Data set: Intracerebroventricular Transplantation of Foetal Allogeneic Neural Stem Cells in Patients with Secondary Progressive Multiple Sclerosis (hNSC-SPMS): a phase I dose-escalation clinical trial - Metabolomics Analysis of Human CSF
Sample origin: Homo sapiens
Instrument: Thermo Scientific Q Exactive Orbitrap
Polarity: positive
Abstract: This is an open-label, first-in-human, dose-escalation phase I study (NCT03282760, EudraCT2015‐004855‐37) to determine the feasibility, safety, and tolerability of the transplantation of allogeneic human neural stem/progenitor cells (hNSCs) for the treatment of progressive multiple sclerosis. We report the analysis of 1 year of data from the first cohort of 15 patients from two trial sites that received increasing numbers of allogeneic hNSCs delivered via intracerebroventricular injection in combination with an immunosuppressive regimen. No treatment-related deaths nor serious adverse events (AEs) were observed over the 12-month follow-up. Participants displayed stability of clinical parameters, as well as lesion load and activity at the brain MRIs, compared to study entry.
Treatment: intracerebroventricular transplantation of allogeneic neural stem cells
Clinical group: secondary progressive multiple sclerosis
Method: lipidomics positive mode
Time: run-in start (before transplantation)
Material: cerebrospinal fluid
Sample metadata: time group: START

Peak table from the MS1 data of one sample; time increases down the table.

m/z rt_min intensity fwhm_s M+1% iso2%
228.196 0.47 2.4e5 9 - -
503.084 0.47 8.9e4 9 - -
598.977 0.47 7.3e4 19 - -
427.068 0.47 6.4e4 10 - -
762.983 0.47 5.4e4 13 - -
614.954 0.47 4.5e4 13 - -
502.316 0.49 2.2e5 6 38 -
657.019 0.49 2.0e5 13 37 -
519.196 0.49 1.6e5 4 - -
397.201 0.49 1.1e5 5 - -
516.974 0.49 7.5e4 20 - -
288.030 0.49 7.0e4 11 - -
754.998 0.49 6.4e4 12 - -
163.075 0.49 6.0e4 6 - -
304.008 0.49 4.9e4 28 - -
903.027 0.49 4.8e4 8 - -
696.957 0.49 3.8e4 10 - -
368.999 0.49 3.3e4 17 - -
193.159 0.49 3.1e4 9 - -
575.016 0.51 2.9e5 19 28 14
590.993 0.51 1.3e5 18 - -
739.021 0.51 1.2e5 14 40 -
502.087 0.51 1.1e5 15 - -
672.996 0.51 8.6e4 14 - -
821.024 0.51 7.7e4 8 - -
529.291 0.51 6.6e4 6 - -
507.095 0.51 4.6e4 15 - -
130.086 0.51 3.8e4 19 - -
762.178 0.51 3.0e4 40 - -
354.285 0.53 2.4e5 18 - -
508.990 0.53 2.2e5 22 13 -
649.123 0.53 1.6e5 17 58 46
413.266 0.53 1.1e5 22 28 -
171.149 0.53 9.9e4 27 - -
707.168 0.53 5.6e4 9 - -
146.118 0.53 5.4e4 63 - -
399.347 0.53 5.3e4 23 - -
617.005 0.53 4.8e4 13 - -
271.226 0.53 4.1e4 63 - -
642.210 0.53 4.0e4 39 - -
